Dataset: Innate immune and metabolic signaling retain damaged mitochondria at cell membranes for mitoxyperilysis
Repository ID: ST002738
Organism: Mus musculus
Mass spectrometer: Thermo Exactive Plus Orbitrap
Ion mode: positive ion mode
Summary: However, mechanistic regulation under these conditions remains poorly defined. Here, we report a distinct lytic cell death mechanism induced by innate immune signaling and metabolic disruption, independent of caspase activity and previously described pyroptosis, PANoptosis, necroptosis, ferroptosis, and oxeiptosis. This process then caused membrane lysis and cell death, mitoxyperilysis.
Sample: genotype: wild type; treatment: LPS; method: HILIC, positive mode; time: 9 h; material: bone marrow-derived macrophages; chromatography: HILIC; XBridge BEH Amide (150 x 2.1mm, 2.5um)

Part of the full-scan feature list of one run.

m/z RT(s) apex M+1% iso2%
67.0291 7 2.8e6 - -
176.1054 7 2.2e6 - -
119.0814 7 2.1e6 - -
103.0864 7 1.4e6 - -
135.0789 7 1.4e6 - -
125.0820 7 1.4e6 - -
74.0600 7 9.0e5 - -
94.0524 7 8.2e5 - -
87.0552 7 7.3e5 - -
149.0946 7 6.6e5 - -
142.0973 7 5.1e5 - -
299.2933 7 4.9e5 - -
238.1543 7 3.5e5 - -
141.0850 7 3.5e5 - -
126.0934 7 3.4e5 - -
166.1085 7 3.2e5 - -
79.0289 7 2.3e5 - -
144.0765 7 2.2e5 - -
74.1131 9 8.2e5 - -
153.1132 9 2.8e5 - -
74.0795 12 9.1e5 - -
239.1053 12 3.6e5 - -
160.1523 12 3.1e5 - -
229.1905 12 3.1e5 - -
74.1132 14 7.6e5 - -
74.1032 14 3.5e5 - -
125.0826 23 2.5e6 - -
125.0820 23 1.6e6 - -
124.0504 25 8.2e5 - -
153.0769 25 3.9e5 - -
74.0797 28 5.2e5 - -
82.0481 30 1.3e6 - -
124.0763 30 1.0e6 - -
124.0505 30 8.4e5 - -
126.0934 30 4.1e5 - -
124.1229 30 4.1e5 - -
119.0814 32 1.4e6 - -
112.0868 32 8.7e5 - -
151.0977 32 6.4e5 - -
140.1181 32 4.9e5 - -
153.1133 32 4.6e5 - -
109.0759 32 2.6e5 - -
152.0817 32 2.3e5 - -
312.2886 35 9.4e5 - -
111.1167 35 2.6e5 - -
94.0524 37 1.0e6 - -
74.0794 37 5.6e5 - -
140.0578 37 5.2e5 - -
137.0821 39 9.6e5 - -
176.0928 39 2.2e5 - -
74.0893 41 3.3e5 - -
239.2305 44 3.6e5 - -
74.1130 46 6.9e5 - -
126.0933 46 3.1e5 - -
147.0789 48 3.4e5 - -
124.0505 50 1.2e6 - -
74.0796 50 7.0e5 - -
109.0759 50 2.5e5 - -
197.1030 50 2.5e5 - -
125.0830 53 2.8e6 7 -
72.0682 53 2.8e6 - -
150.1024 53 8.8e5 - -
166.1085 57 7.6e5 - -
134.0711 57 5.3e5 - -
270.2501 57 3.9e5 - -
71.0685 62 1.0e6 - -
74.1135 62 5.8e5 - -
135.0789 64 2.7e6 6 -
112.0630 64 7.5e5 - -
329.1584 64 2.8e5 - -
74.1028 64 2.7e5 - -
152.0453 66 3.0e5 - -
168.0959 69 7.1e5 - -
111.0664 69 4.9e5 - -
150.0854 69 4.8e5 - -
156.0766 71 1.2e6 - -
138.1025 71 8.4e5 - -
125.0934 71 2.7e5 - -
107.0603 73 2.8e6 - -
202.1084 73 1.8e6 15 -
94.0525 73 1.4e6 - -
298.2812 73 1.2e6 - -
121.0634 73 7.7e5 - -
100.0392 73 6.2e5 - -
125.0708 73 4.2e5 - -
97.0634 73 4.2e5 - -
95.0854 73 3.7e5 - -
109.1011 73 3.4e5 - -
220.1188 73 2.6e5 - -
143.1258 73 2.3e5 - -
111.0552 73 2.3e5 - -
150.0899 73 2.2e5 - -
259.2049 73 2.2e5 - -
101.0960 75 1.8e6 8 -
154.0973 75 5.7e5 - -
96.0681 75 5.2e5 - -
273.2693 75 3.6e5 - -
148.0867 75 3.2e5 - -
84.0443 75 3.2e5 - -
109.0759 75 2.7e5 - -
124.0505 78 1.1e6 - -
126.0660 78 1.1e6 - -
83.0495 78 7.5e5 - -
180.0958 78 4.0e5 - -
229.1581 78 2.9e5 - -
108.0555 78 2.3e5 - -
137.0947 80 2.3e6 8 -
113.0708 80 8.8e5 - -
74.0794 80 6.4e5 - -
95.0239 80 6.3e5 - -
162.0898 80 4.8e5 - -
74.1128 80 3.2e5 - -
245.1893 80 2.7e5 - -
123.0429 80 2.7e5 - -
82.0328 80 2.5e5 - -
154.0609 80 2.1e5 - -
125.0838 82 3.0e6 7 -
112.0504 82 2.8e6 6 -
138.0661 82 1.4e6 - -
99.0790 82 1.1e6 - -
166.0973 82 1.0e6 - -
420.3178 82 2.6e5 - -
169.0842 82 2.4e5 - -
124.1229 84 3.8e5 - -
238.2272 91 1.8e6 - -
74.1131 91 6.6e5 - -
145.1415 91 5.4e5 - -
140.1198 91 2.7e5 - -
124.0505 96 1.1e6 - -
74.0796 96 6.2e5 - -
74.0898 100 2.7e5 - -
74.1032 100 2.6e5 - -
125.0838 107 2.5e6 6 -
125.0821 107 2.4e6 6 -
135.0790 107 1.8e6 - -
124.0764 107 1.2e6 - -
149.0946 107 9.7e5 - -
181.1082 107 5.2e5 - -
295.2622 107 4.8e5 - -
126.0935 107 4.7e5 - -
257.1893 107 4.0e5 - -
243.1346 107 3.2e5 - -
115.0753 107 2.7e5 - -
433.3301 107 2.4e5 - -
176.1055 109 2.6e6 10 -
269.2467 109 1.6e6 - -
94.0525 109 1.1e6 - -
96.0681 109 6.5e5 - -
265.2518 109 5.7e5 - -
79.0290 109 5.1e5 - -
134.0711 109 3.9e5 - -
111.0790 109 3.2e5 - -
175.0977 109 2.7e5 - -
82.0418 109 2.7e5 - -
166.0803 109 2.4e5 - -
197.1031 109 2.3e5 - -
109.0633 109 2.2e5 - -
74.1024 111 2.5e5 - -
74.0797 114 5.5e5 - -
124.0505 118 1.1e6 - -
74.0794 118 7.5e5 - -
74.1135 118 3.6e5 - -
74.0896 118 2.9e5 - -
153.1133 127 3.5e5 - -
109.0759 127 3.1e5 - -
125.0834 130 2.2e6 - -
74.1130 130 7.0e5 - -
74.1031 134 3.1e5 - -
335.1989 134 3.1e5 - -
238.2272 136 1.8e6 - -
186.1963 136 3.6e5 - -
146.1538 136 3.3e5 - -
126.0934 139 3.5e5 - -
74.0795 141 7.5e5 - -
158.1174 143 1.3e6 - -
160.1330 143 6.3e5 - -
74.0899 143 2.7e5 - -
194.1537 143 2.3e5 - -
105.6018 143 2.2e5 - -
74.1131 145 8.0e5 - -
109.0759 148 3.1e5 - -
101.0664 148 2.4e5 - -
125.0839 150 2.7e6 7 -
124.0764 150 1.2e6 - -
94.0525 150 1.0e6 - -
108.0735 150 6.4e5 - -
72.0444 150 5.9e5 - -
112.0630 150 5.6e5 - -
124.1230 150 3.8e5 - -
97.0396 150 3.5e5 - -
160.0742 150 2.7e5 - -
123.1149 150 2.2e5 - -
101.0345 154 1.9e6 - -
128.0817 157 2.6e5 - -
156.1745 166 1.0e6 - -
213.2151 166 3.1e5 - -
121.9661 166 2.4e5 - -
196.1806 168 1.0e6 13 -
165.1384 168 9.3e5 15 -
137.1072 168 6.9e5 - -
